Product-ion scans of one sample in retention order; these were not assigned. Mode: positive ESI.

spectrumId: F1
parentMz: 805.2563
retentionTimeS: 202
mz: [125.0612,153.0182,153.0548,165.0895,167.0694,173.0602,177.0567,179.0328,181.0486,195.0301,195.0658,196.0736,205.0121,207.0660,303.0851,317.0669,345.0950,355.0816,447.1297,449.1429,465.1428,497.1491]
intensity: [8,17,33,9,9,7,29,7,9,6,100,13,18,23,69,10,9,6,7,13,18,15]

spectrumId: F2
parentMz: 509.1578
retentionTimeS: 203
mz: [127.0369,177.0542,207.0587,251.0701,252.0728,258.1173,259.1133,265.0843,269.0792,281.0787,282.0789,287.0773,299.0879,300.0530,333.0826,334.0855,348.1067,349.1179,421.1502,489.1596,507.1436,507.1844]
intensity: [7,6,5,43,9,9,4,10,5,100,12,8,16,4,12,4,30,9,6,4,5,17]

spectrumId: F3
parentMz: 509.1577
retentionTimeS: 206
mz: [121.1041,133.0648,134.0604,149.0965,175.0414,177.0648,207.0649,209.0849,251.0704,251.1255,252.0720,265.0859,269.0783,281.0787,282.0883,299.0904,425.2071,426.2191,467.2210,501.0479,507.1863,507.2199]
intensity: [5,5,30,6,9,5,14,6,73,5,15,6,10,100,8,16,5,5,6,5,9,24]

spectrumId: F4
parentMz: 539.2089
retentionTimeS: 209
mz: [125.0582,127.0350,149.0222,207.0639,281.0806,282.0820,299.0882,391.1739,393.1486,394.1537,435.1556,453.1722,454.1765,455.1830,539.2104]
intensity: [2,2,2,2,17,3,4,3,3,2,5,55,15,2,100]

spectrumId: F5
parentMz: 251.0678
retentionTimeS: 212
mz: [119.0500,123.0415,130.1569,131.0492,137.0221,159.0293,163.1435,166.0807,174.0985,175.1038,175.1524,188.0211,191.0222,195.0632,196.0857,205.0505,209.0775,211.1787,215.1548,251.0684]
intensity: [5,3,6,2,3,8,5,4,7,7,5,6,5,9,5,4,5,3,7,100]

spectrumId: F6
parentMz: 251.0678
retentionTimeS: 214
mz: [111.0785,121.0682,146.0618,153.0562,159.0813,164.1224,168.0840,173.0138,173.0932,176.0396,177.0539,193.0898,195.0666,196.0686,211.0358,215.1099,221.0091,233.1462,234.1241,242.0840,245.0014,251.0711]
intensity: [9,7,6,8,8,9,5,10,7,8,10,9,9,8,6,3,9,8,9,7,5,100]

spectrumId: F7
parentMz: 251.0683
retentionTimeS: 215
mz: [105.0351,112.0092,120.0416,127.0385,139.1121,166.0665,179.0044,187.1444,195.0643,215.1389,221.0126,251.0670]
intensity: [5,7,9,4,6,6,6,6,12,5,7,100]

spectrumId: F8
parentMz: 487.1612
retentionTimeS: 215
mz: [127.0399,137.0591,189.0569,205.0641,217.0500,221.1943,227.0683,229.0506,229.0859,230.0885,233.0584,243.1039,259.0959,260.1000,264.0773,265.0849,293.0801,307.0958,325.1081,326.1111,377.6572,485.2389]
intensity: [7,7,9,8,11,8,6,6,26,10,9,12,100,19,6,10,20,12,51,13,26,12]

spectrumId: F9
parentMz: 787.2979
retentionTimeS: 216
mz: [175.0414,207.0637,343.0828,435.1633,453.1717,495.1825,496.1867,525.1995,555.2050,556.2085,597.2140,598.2197,611.2135,615.2265,616.2298,617.2327,683.2524,701.2659,702.2596,703.2654,783.3207,787.2990]
intensity: [4,9,9,3,4,10,3,3,19,6,28,7,5,89,20,6,4,42,11,6,4,100]

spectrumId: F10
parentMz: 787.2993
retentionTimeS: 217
mz: [137.0610,145.0287,167.0727,175.0397,177.0549,181.0486,207.0637,337.1151,394.1457,495.1824,555.2048,556.2076,597.2174,598.2203,611.2085,615.2243,616.2269,701.2635,702.2656,783.3143,784.3284,787.3004]
intensity: [6,5,5,9,5,7,33,5,5,13,22,7,41,9,5,93,29,59,22,8,9,100]

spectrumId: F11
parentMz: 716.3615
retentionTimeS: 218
mz: [165.0537,167.0763,167.1053,175.0378,177.0526,178.0571,185.0914,207.0658,208.0679,229.0881,254.1153,272.1286,282.1469,325.1146,347.0741,357.2085,369.1781,454.2657,698.3439,712.3708,714.3828,716.3663]
intensity: [14,21,11,12,21,10,12,62,10,24,14,15,23,14,12,10,12,14,28,10,24,100]

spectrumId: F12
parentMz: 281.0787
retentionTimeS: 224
mz: [110.1012,123.0352,129.0550,145.1004,149.0971,156.9901,162.0985,177.0899,199.0650,207.1131,217.1234,225.0518,234.9915,237.1513,258.0844,259.0806,262.1740,266.1236,279.0979,281.0810]
intensity: [13,10,12,10,7,10,10,9,6,10,7,10,10,7,12,10,11,7,9,100]

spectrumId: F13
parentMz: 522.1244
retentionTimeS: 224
mz: [81.0706,109.1023,161.0574,175.0375,177.0522,207.0674,231.0500,259.0493,265.0854,267.0973,274.0721,275.0739,281.0759,459.2656,491.1247,522.1248]
intensity: [3,4,4,3,3,3,12,7,11,9,100,27,8,4,3,72]

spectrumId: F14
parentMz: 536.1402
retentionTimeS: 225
mz: [145.1009,177.0541,183.1003,221.0816,259.0950,267.1935,271.1431,273.0614,274.0730,281.0791,282.0854,288.0867,289.0893,299.0899,383.1382,417.2647,433.1917,434.2050,459.2733,477.2849,478.2906,536.1434]
intensity: [9,8,6,66,49,6,19,22,6,69,7,100,25,12,10,14,6,6,11,25,11,72]

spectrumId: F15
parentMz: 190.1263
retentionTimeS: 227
mz: [99.0447,105.0666,131.0475,132.9562,134.0651,135.0667,137.0735,148.8912,166.0702,166.9111,167.0271,168.0791,171.1417,175.0596,190.1277]
intensity: [7,10,9,5,10,8,7,7,5,4,5,7,4,7,100]

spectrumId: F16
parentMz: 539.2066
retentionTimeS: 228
mz: [109.0995,159.1153,175.0425,201.0933,207.0636,269.0464,271.1289,273.0602,281.0774,282.0829,288.0865,299.0877,356.0191,373.2361,391.1732,393.1508,417.2683,435.1644,453.1723,454.1835,477.2860,539.2098]
intensity: [6,9,6,6,6,6,7,11,83,11,24,20,10,7,7,10,9,12,100,13,19,87]

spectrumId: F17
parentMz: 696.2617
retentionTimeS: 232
mz: [145.0284,147.0451,164.0709,167.0734,177.0522,178.0549,207.0663,229.0859,255.1376,273.1488,274.1518,291.1566,328.1562,329.1588,335.0910,343.0441,353.1033,367.1187,389.1249,391.1037,435.2051,696.2678]
intensity: [16,16,14,12,57,13,36,12,20,43,19,25,100,16,12,13,12,15,40,91,13,26]

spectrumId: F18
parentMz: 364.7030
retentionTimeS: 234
mz: [86.0961,87.0971,126.0563,136.0748,138.1261,167.0791,185.0920,188.1090,224.1024,242.1153,280.1324,282.1413,339.1644,340.1683]
intensity: [100,4,6,25,7,5,4,5,9,12,3,4,9,4]

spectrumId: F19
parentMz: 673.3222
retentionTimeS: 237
mz: [143.0836,157.1013,169.0992,171.1159,183.1152,197.1319,207.0657,223.1488,283.1661,325.2179,326.2196,349.1407,353.1010,376.1483,393.2456,429.2319,447.2947,465.2982,466.2977,533.2389,534.2410,655.3140]
intensity: [17,22,18,25,25,23,63,24,27,100,24,44,18,21,18,25,17,60,23,74,28,17]

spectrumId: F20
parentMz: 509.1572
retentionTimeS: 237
mz: [85.0268,123.0410,149.0987,151.0756,165.0887,166.0912,167.0690,211.2100,213.0525,241.2103,251.0388,251.0700,252.0719,265.0829,269.0799,281.0792,282.0799,293.2795,299.0892,300.0980,383.6761,507.2271]
intensity: [4,4,4,4,29,6,4,4,4,5,4,48,11,9,11,100,22,4,23,4,5,9]

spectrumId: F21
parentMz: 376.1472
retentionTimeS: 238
mz: [130.0634,155.0719,168.0102,170.0580,180.0274,205.0605,244.0787,248.0720,251.0952,257.0744,266.0740,266.0977,274.0738,287.1167,291.1120,302.0746,312.1248,321.1195,333.1295,360.0814,362.1514,376.1486]
intensity: [20,1,2,5,1,1,2,2,2,1,2,1,2,3,2,1,2,1,2,4,2,100]

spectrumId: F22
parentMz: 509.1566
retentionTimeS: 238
mz: [95.0841,127.0369,149.1315,165.0902,187.1443,209.0809,251.0673,251.1542,252.0697,265.0824,266.0732,269.0806,281.0235,281.0779,282.0825,299.0893,300.0913,307.1089,355.1037,423.2098,489.3154,507.2269]
intensity: [4,4,3,45,4,3,43,4,6,12,4,11,5,100,7,10,3,4,3,6,4,15]

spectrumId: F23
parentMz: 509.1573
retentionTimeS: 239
mz: [95.0843,109.1028,165.0916,177.0543,187.0739,191.1029,249.1130,251.0668,252.0715,265.0834,269.0761,281.0780,282.0822,283.0924,299.0904,488.1910,507.2138]
intensity: [3,4,31,3,3,3,3,54,11,5,11,100,21,4,21,3,9]

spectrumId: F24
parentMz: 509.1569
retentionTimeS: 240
mz: [157.0845,165.0919,185.1215,229.0963,245.1182,251.0683,252.0714,265.0817,269.0784,278.1126,281.0329,281.0793,282.0823,299.0877,446.1817,506.2015,507.2214]
intensity: [3,16,4,3,4,52,10,9,9,3,3,100,10,18,4,3,9]

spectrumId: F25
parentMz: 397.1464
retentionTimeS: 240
mz: [109.1040,137.0320,169.0893,175.0444,189.0871,199.0754,204.0772,215.1105,215.1354,217.0543,230.0963,248.0586,281.0751,281.1504,325.0844,325.1249,326.1254,327.1514,371.1361,379.6703,387.1136,397.1483]
intensity: [2,1,1,1,1,1,1,1,1,1,1,2,1,1,1,35,4,1,1,1,1,100]

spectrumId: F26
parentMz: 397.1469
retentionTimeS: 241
mz: [81.0690,109.0337,111.0811,124.0745,137.0581,161.1321,162.0679,199.1173,207.0655,219.1066,244.0616,270.1273,281.0973,285.0378,325.0509,325.0854,325.1263,326.1264,327.1245,395.1577,395.2349,397.1462]
intensity: [1,1,1,1,2,1,1,2,1,1,2,1,1,2,1,1,22,3,2,1,2,100]

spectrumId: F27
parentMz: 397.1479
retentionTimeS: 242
mz: [147.0367,150.9516,151.0377,174.0969,212.1143,229.0849,231.0410,233.2305,249.0555,251.0696,253.0433,258.1202,324.0491,325.1235,326.1255,333.0497,337.1329,361.2010,383.0879,384.1208,390.1548,397.1462]
intensity: [8,8,9,8,9,12,9,9,9,9,9,9,8,20,10,9,14,8,11,13,8,100]

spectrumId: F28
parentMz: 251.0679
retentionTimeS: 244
mz: [75.0333,123.0836,128.0414,131.0834,135.0705,148.0679,166.0890,177.0515,195.0494,205.1247,232.1291,248.0496,251.0681]
intensity: [3,4,5,9,4,4,7,3,4,3,4,3,100]

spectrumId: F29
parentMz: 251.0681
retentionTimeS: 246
mz: [123.0781,125.0621,131.0767,132.0763,137.0567,144.0558,151.0757,171.0764,195.0685,206.0804,235.0878,248.0883,251.0690]
intensity: [5,5,5,7,2,3,5,6,5,4,4,7,100]

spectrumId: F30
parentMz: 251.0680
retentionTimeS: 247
mz: [81.0710,85.0648,119.0231,133.0670,165.0602,166.9400,172.9763,173.0611,175.0817,188.1536,189.0937,191.0425,195.0662,196.0588,197.1273,206.1568,221.0787,230.0650,247.0909,249.0905,249.1105,251.0687]
intensity: [2,2,2,3,2,2,2,4,2,2,2,2,2,2,2,3,2,4,3,3,3,100]

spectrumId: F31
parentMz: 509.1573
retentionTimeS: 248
mz: [91.0546,109.0309,191.1075,251.0688,252.0703,259.0940,265.0868,267.1068,269.0794,281.0792,282.0809,299.0891,507.2279]
intensity: [8,3,4,48,13,4,8,3,13,100,15,23,12]

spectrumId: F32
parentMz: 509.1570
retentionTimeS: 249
mz: [201.1640,233.0488,251.0695,252.0719,265.0870,267.1004,269.0778,270.0861,281.0782,282.0780,299.0936,300.0884,507.2351]
intensity: [4,4,42,8,10,4,5,4,100,12,12,4,9]

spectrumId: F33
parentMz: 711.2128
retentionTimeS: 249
mz: [123.0442,125.0635,129.0532,137.0601,147.1105,151.0770,177.0559,189.1254,207.0622,251.0634,251.0911,337.1031,347.0776,351.2104,375.0692,381.0932,382.0978,390.0999,399.1039,405.1217,406.1247,480.1522]
intensity: [6,6,6,9,5,6,21,5,9,8,15,10,17,8,9,16,18,8,7,100,19,5]

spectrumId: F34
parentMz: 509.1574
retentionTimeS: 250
mz: [145.0987,179.0373,251.0703,252.0709,265.0789,269.0860,270.0888,280.1348,281.0474,281.0798,282.0804,284.0903,289.0556,299.0891,300.0912,377.2518,390.6758,420.6694,507.2220]
intensity: [3,3,53,8,9,10,4,5,6,100,10,3,3,24,7,4,5,3,10]

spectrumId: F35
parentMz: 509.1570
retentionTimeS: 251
mz: [119.0837,229.0831,245.0621,249.1052,251.0679,252.0736,259.1026,263.1593,265.0822,267.0981,269.0810,281.0777,282.0861,283.0820,299.0864,300.0961,507.2122]
intensity: [3,4,3,3,47,4,3,3,6,3,7,100,15,3,13,3,5]

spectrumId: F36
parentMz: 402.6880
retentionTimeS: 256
mz: [84.0796,130.0642,131.0683,170.0596,276.1260,317.6546,324.1590,332.1526,338.1636,338.6646,339.1532,340.1706,353.1648,353.6520,358.1606,360.1836,367.1674,380.1805,388.6927,389.1895,393.6786,402.6883]
intensity: [1,14,1,2,1,1,1,1,2,1,2,1,2,2,1,1,1,1,4,1,1,100]

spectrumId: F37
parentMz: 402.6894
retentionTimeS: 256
mz: [130.0645,131.0681,170.0615,268.1034,275.1296,289.0255,324.6639,337.1514,338.1597,338.6628,339.1559,339.6609,340.1628,353.1730,353.6718,360.1802,360.6812,367.1661,388.6924,389.1950,395.6967,402.6892]
intensity: [14,3,2,1,1,1,1,1,2,1,2,1,1,2,1,1,1,1,3,1,1,100]

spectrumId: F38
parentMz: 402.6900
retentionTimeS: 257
mz: [130.0657,131.0679,168.0998,170.0573,227.0927,247.1254,294.1191,311.1408,324.6618,329.1492,331.6581,338.1652,338.6569,339.1632,339.6563,353.1653,353.6690,358.1614,388.6931,389.1968,393.6845,402.6899]
intensity: [20,2,1,1,1,1,1,1,1,1,1,2,1,2,1,3,1,1,3,2,1,100]

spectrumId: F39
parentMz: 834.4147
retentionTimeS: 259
mz: [167.0689,175.0376,265.1243,272.0933,304.0741,336.1604,337.1647,402.6900,407.1990,408.2050,422.2036,425.6987,426.1902,493.2418,520.2900,564.2795,621.3000,633.3726,692.3401,693.3312,806.4131,834.4136]
intensity: [2,4,4,2,2,2,2,2,6,2,2,2,1,3,3,2,4,2,5,1,4,100]

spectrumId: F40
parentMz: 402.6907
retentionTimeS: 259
mz: [130.0659,137.0981,167.0660,170.0637,217.0882,232.0660,237.9980,244.1422,245.0966,290.1346,310.1399,311.1511,317.6690,333.6759,335.0396,335.1261,338.1515,339.1495,340.6655,353.1580,393.6912,402.6894]
intensity: [26,3,4,5,4,3,4,3,3,4,4,4,5,3,3,7,4,4,4,3,3,100]

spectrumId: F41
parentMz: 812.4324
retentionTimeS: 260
mz: [109.0259,109.1022,115.0885,125.0702,147.0432,174.0542,200.1046,205.1251,207.0637,259.0988,274.0758,288.1330,301.0802,316.1276,337.1053,429.2151,435.1124,473.3545,515.3058,784.4285,787.2283,812.4308]
intensity: [8,14,17,13,9,18,12,11,13,15,11,23,24,51,10,21,9,11,9,18,10,100]

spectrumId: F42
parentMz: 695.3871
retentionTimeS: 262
mz: [125.0721,155.0834,159.0920,175.0384,177.0551,207.0675,215.1086,217.0916,238.1185,256.1463,284.1395,324.0910,355.1783,412.1987,483.2326,484.2367,582.2971,596.3154,633.4003,667.4171,677.3870,695.3850]
intensity: [10,6,20,11,6,19,7,7,8,31,24,5,30,10,11,6,8,11,7,6,14,100]

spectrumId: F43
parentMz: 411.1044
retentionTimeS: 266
mz: [127.0352,156.1448,162.0538,223.0970,243.1720,286.2799,308.1082,310.0993,311.2348,314.1133,315.1027,333.1364,342.1181,348.1252,366.1096,369.6610,371.0490,379.6570,381.0667,403.1219,409.2713,411.1075]
intensity: [17,18,17,17,19,15,23,14,14,15,14,16,16,15,20,15,23,14,22,14,18,100]

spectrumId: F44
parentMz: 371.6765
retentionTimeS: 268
mz: [164.0716,167.0686,175.0863,177.0540,253.0464,258.0807,271.0609,281.0426,286.0841,314.0803,327.1540,327.6508,330.1024,342.0742,349.6578,350.1679,355.0854,355.1778,357.1184,359.0799,360.0825,371.6764]
intensity: [4,7,5,10,6,5,23,6,27,13,6,7,6,14,8,6,4,6,11,7,23,100]

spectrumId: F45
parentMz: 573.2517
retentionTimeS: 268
mz: [81.0310,95.0850,125.0584,126.0607,163.1466,175.0372,183.0974,189.0536,209.1240,229.0889,243.1731,253.1287,327.1566,343.1371,345.2402,346.2464,347.2487,349.1407,350.1547,371.1911,571.2610,573.2512]
intensity: [4,1,3,1,1,1,2,1,1,2,5,1,1,3,16,4,1,7,1,1,1,100]

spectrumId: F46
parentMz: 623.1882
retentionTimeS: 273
mz: [365.0646,395.1112,396.1114,397.0905,397.1194]
intensity: [13,100,22,9,6]

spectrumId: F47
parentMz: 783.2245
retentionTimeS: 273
mz: [365.0628,366.0690,380.0910,381.0550,382.0609,395.1093,396.1102,411.1054,412.1099,413.1064,779.3887,780.3837,781.3745]
intensity: [7,3,4,22,4,100,22,100,24,4,8,7,4]

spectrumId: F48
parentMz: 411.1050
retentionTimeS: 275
mz: [127.0432,141.0202,163.1485,177.0574,186.1051,189.0489,209.0963,220.9476,231.0903,234.1371,234.9914,248.0733,277.0492,333.0614,377.3802,381.0500,382.0600,383.1566,405.1246,409.1328,409.2182,411.1086]
intensity: [9,9,12,10,10,9,10,12,13,9,8,10,9,8,9,26,10,14,17,10,14,100]

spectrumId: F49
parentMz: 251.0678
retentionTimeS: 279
mz: [109.1075,121.0348,123.8899,151.1167,163.0696,163.1182,163.1419,174.0531,177.0554,188.1145,195.0649,196.0698,217.1189,219.1008,229.0769,230.1346,233.0350,234.0357,234.0671,235.1771,240.0679,251.0706]
intensity: [3,4,3,2,2,4,3,4,2,2,9,3,4,8,3,3,3,3,3,2,4,100]

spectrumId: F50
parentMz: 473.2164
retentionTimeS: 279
mz: [149.0966,161.0598,175.0388,211.0757,213.0530,213.0893,225.0932,229.0859,230.0860,243.0983,245.1189,246.1184,254.0811,267.1790,411.2055,413.1902,425.1913,427.2211,455.2087,456.2183,471.2073,473.2193]
intensity: [10,31,14,11,15,13,16,100,14,32,45,13,10,11,13,10,15,17,10,11,22,52]

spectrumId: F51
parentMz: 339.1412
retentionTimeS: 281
mz: [95.0842,105.0687,131.0034,133.0989,144.0783,152.0610,158.0121,203.1745,229.0379,251.0963,259.0950,264.0757,268.0969,282.0927,282.2920,288.2697,293.0924,317.1682,317.6667,337.0765,337.1865,339.1396]
intensity: [5,6,5,5,5,5,4,6,5,4,7,5,4,8,4,5,5,6,4,6,4,100]

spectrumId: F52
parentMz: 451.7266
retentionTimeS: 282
mz: [126.0554,223.0948,229.0862,295.1051,302.1291,305.1561,310.1500,345.6667,352.6723,360.1651,361.1976,378.1935,380.6926,381.0677,388.1909,389.2045,389.7014,429.1269,437.7261,438.2307,449.3086,451.7263]
intensity: [2,2,3,2,2,2,2,2,4,2,2,2,2,2,3,2,2,2,3,3,2,100]

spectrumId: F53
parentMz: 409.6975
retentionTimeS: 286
mz: [130.0643,131.0731,159.0884,166.1601,170.0594,256.1215,282.0901,306.1190,310.1439,312.1451,330.1643,331.1647,331.6696,338.6672,360.1794,360.6797,367.1896,374.1937,395.7021,396.2040,401.1815,409.6971]
intensity: [10,1,1,1,3,1,1,1,1,1,1,1,3,2,4,1,2,1,2,1,1,100]

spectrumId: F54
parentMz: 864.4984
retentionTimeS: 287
mz: [169.0970,195.1131,217.1341,240.1346,245.1265,266.1516,309.1929,337.1877,338.1927,353.2234,379.2347,408.2260,422.2733,450.2723,451.2740,521.3094,522.3094,581.3062,620.3763,694.3893,765.4107,864.5004]
intensity: [27,19,26,17,10,28,15,40,10,8,7,9,13,40,10,30,11,18,15,9,8,100]

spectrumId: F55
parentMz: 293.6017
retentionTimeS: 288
mz: [79.0533,131.0017,143.0849,163.0722,176.1109,206.0689,209.0966,218.0569,221.0840,228.0359,233.1873,246.1018,251.0679,252.0710,260.1002,269.0794,273.0841,273.1843,274.0839,282.0932,290.0774,291.1843]
intensity: [6,6,6,8,6,8,6,7,6,7,6,6,100,18,15,14,10,7,7,50,10,6]

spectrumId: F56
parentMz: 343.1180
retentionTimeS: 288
mz: [81.0307,161.0590,183.0179,227.0753,243.1697,244.1730,258.0992,270.0893,282.0990,284.0694,285.0770,299.0924,300.0947,309.0969,312.0605,314.0338,314.0800,327.0833,328.0910,329.1096,341.1601,343.1191]
intensity: [4,5,3,3,5,4,3,5,4,6,3,5,3,3,8,4,5,23,19,3,4,100]

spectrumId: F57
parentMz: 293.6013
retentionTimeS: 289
mz: [83.0864,101.9347,147.0816,151.1150,161.8037,166.9971,174.0936,183.1209,191.0778,200.0831,229.0822,236.0581,251.0681,252.0712,267.0196,269.0748,270.0799,272.0742,275.1512,282.0978,290.0825,292.0985]
intensity: [11,6,8,6,7,6,9,6,7,6,6,6,100,24,6,11,8,8,6,17,6,6]

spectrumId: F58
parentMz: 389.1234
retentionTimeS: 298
mz: [119.0831,125.1298,165.0571,213.0546,229.0921,234.0554,253.0726,275.0905,287.0673,298.0715,329.0601,331.0803,343.0460,344.0550,346.2448,349.1402,350.1453,359.0780,360.0778,376.1175,387.1484,389.1254]
intensity: [10,4,5,5,4,4,13,4,4,5,4,5,6,8,6,25,8,55,17,6,4,100]

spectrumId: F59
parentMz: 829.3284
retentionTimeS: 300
mz: [123.1178,149.0582,192.0740,211.0980,231.0982,249.1079,272.0599,284.0595,326.0984,327.1564,335.1473,351.0984,423.6654,427.1242,439.2412,465.7163,536.2937,738.8491,785.3116,826.3625,827.2932,829.3275]
intensity: [5,5,5,7,7,6,5,7,5,5,6,6,5,4,5,5,5,5,11,5,5,100]

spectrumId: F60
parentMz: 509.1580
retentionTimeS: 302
mz: [185.1155,204.1793,229.0867,241.1158,251.0690,252.0785,253.0775,265.0845,267.1037,269.0775,270.0762,280.1262,281.0795,282.0850,299.0976,300.0924,306.1642,352.2025,370.6837,374.1620,506.6829,507.2477]
intensity: [5,5,5,4,81,12,8,6,9,18,5,4,100,25,9,5,5,4,4,5,4,7]

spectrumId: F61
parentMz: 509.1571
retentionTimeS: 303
mz: [244.0564,251.0674,252.0716,265.0839,267.0960,269.0741,271.0830,280.1316,281.0795,282.0812,299.0885,300.0916]
intensity: [4,65,16,8,5,7,7,3,100,19,26,5]

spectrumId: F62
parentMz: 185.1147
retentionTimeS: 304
mz: [84.9603,126.0941,129.0709,139.0144,142.9771,143.0267,143.0842,145.0177,152.0320,155.0532,157.1427,161.0374,161.0864,164.0398,169.0596,170.0436,170.1963,172.0388,173.0488,179.0454,182.0518,185.1128]
intensity: [10,10,11,12,17,24,13,10,19,11,10,41,13,13,11,46,10,11,14,39,11,100]

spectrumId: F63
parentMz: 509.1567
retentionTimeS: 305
mz: [152.0702,185.1159,201.1359,230.0888,241.0712,251.0677,252.0706,265.0813,267.0997,269.0803,271.0833,280.1317,281.0783,282.0783,283.0894,286.0709,299.0881,300.0908,322.1068,506.1847,507.1942,507.3023]
intensity: [5,7,3,5,4,49,4,10,3,9,12,5,100,19,7,8,16,3,6,4,4,4]

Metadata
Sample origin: Citrus sinensis
Instrument: maXis 4G
Preparation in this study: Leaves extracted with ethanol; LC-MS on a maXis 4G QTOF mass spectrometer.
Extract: ethanol
Method: maXis 4G LC-MS
Material: leaf
Data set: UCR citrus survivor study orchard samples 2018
